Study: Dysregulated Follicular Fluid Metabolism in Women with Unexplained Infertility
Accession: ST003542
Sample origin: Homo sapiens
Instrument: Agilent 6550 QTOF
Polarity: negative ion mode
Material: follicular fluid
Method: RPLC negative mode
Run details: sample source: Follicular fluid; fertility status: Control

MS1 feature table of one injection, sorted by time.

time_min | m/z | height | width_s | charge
9.37 | 533.000 | 2.1e3 | 113 | -
9.37 | 669.012 | 2.1e3 | 177 | -
9.37 | 363.207 | 1.8e3 | 28 | -
9.37 | 491.339 | 1.7e3 | 37 | -
9.37 | 646.214 | 1.6e3 | 53 | -
9.37 | 755.022 | 1.5e3 | 43 | -
9.37 | 231.003 | 1.2e3 | 24 | -
9.37 | 162.998 | 1.2e3 | 161 | -
9.37 | 158.845 | 1.2e3 | 20 | -
9.45 | 361.246 | 2.3e3 | 21 | -
9.45 | 374.995 | 2.0e3 | 42 | -
9.45 | 665.009 | 2.0e3 | 96 | -
9.45 | 483.365 | 1.9e3 | 40 | -
9.45 | 757.018 | 1.8e3 | 27 | -
9.45 | 172.839 | 1.8e3 | 24 | -
9.45 | 520.334 | 1.8e3 | 25 | -
9.45 | 342.992 | 1.7e3 | 44 | -
9.45 | 218.986 | 1.7e3 | 27 | -
9.45 | 413.301 | 1.7e3 | 38 | -
9.45 | 381.228 | 1.6e3 | 20 | -
9.45 | 376.989 | 1.5e3 | 53 | -
9.45 | 834.528 | 1.4e3 | 24 | -
9.45 | 222.997 | 1.2e3 | 33 | -
9.45 | 809.024 | 1.2e3 | 34 | -
9.45 | 288.995 | 1.1e3 | 68 | -
9.45 | 186.997 | 1.1e3 | 49 | -
9.50 | 439.225 | 2.4e3 | 21 | -
9.50 | 437.325 | 2.2e3 | 49 | -
9.50 | 381.278 | 2.0e3 | 25 | -
9.50 | 337.203 | 1.9e3 | 36 | -
9.50 | 848.543 | 1.9e3 | 26 | -
9.50 | 703.011 | 1.8e3 | 140 | -
9.50 | 290.991 | 1.8e3 | 30 | -
9.50 | 278.991 | 1.4e3 | 44 | -
9.50 | 260.993 | 1.3e3 | 53 | -
9.50 | 152.995 | 1.3e3 | 64 | -
9.59 | 415.222 | 1.7e3 | 25 | -
9.64 | 674.242 | 2.7e3 | 22 | -
9.64 | 327.286 | 2.0e3 | 21 | -
9.64 | 499.258 | 1.3e3 | 21 | -
